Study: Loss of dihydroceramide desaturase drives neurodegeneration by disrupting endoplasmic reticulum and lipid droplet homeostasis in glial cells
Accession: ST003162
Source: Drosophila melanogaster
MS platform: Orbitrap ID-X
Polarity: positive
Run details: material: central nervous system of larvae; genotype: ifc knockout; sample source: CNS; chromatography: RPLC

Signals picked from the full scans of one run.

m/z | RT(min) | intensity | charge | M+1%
852.507 | 15.34 | 7.5e4 | - | -
1120.307 | 15.34 | 7.5e4 | - | -
861.490 | 15.34 | 6.5e4 | - | -
1494.048 | 15.34 | 6.2e4 | 1 | 75
901.483 | 15.34 | 5.5e4 | - | -
1106.462 | 15.34 | 5.5e4 | - | -
1035.493 | 15.34 | 5.4e4 | - | -
1121.812 | 15.34 | 3.9e4 | - | -
755.037 | 15.34 | 2.6e5 | 1 | 21
751.526 | 15.34 | 1.1e5 | 2 | 83
817.509 | 15.34 | 1.0e5 | - | -
1486.082 | 15.34 | 8.6e4 | 1 | 89
833.496 | 15.34 | 8.4e4 | 1 | 49
785.521 | 15.34 | 6.7e4 | 1 | 75
1128.444 | 15.34 | 5.6e4 | - | -
865.001 | 15.34 | 5.5e4 | - | -
1110.822 | 15.34 | 4.7e4 | - | -
1216.774 | 15.34 | 4.6e4 | - | -
1163.800 | 15.34 | 4.3e4 | - | -
814.492 | 15.34 | 3.9e4 | - | -
1109.317 | 15.35 | 7.8e4 | 2 | 127
842.517 | 15.35 | 7.2e4 | - | -
924.649 | 15.35 | 5.9e4 | - | -
385.754 | 15.35 | 5.2e4 | - | -
1219.781 | 15.35 | 4.5e4 | - | -
885.496 | 15.35 | 3.9e4 | - | -
946.465 | 15.36 | 9.2e4 | - | -
854.009 | 15.36 | 7.1e4 | 2 | 70
850.500 | 15.36 | 6.4e4 | - | -
863.593 | 15.36 | 5.2e4 | - | -
840.011 | 15.36 | 4.3e4 | - | -
1283.269 | 15.36 | 4.1e4 | - | -
1208.290 | 15.36 | 3.9e4 | 2 | 161
816.506 | 15.36 | 2.0e5 | - | -
1120.809 | 15.36 | 1.3e5 | - | -
968.447 | 15.36 | 8.9e4 | 1 | 49
786.022 | 15.36 | 6.1e4 | - | -
904.481 | 15.36 | 5.5e4 | - | -
813.497 | 15.36 | 5.4e4 | - | -
924.490 | 15.36 | 3.9e4 | - | -
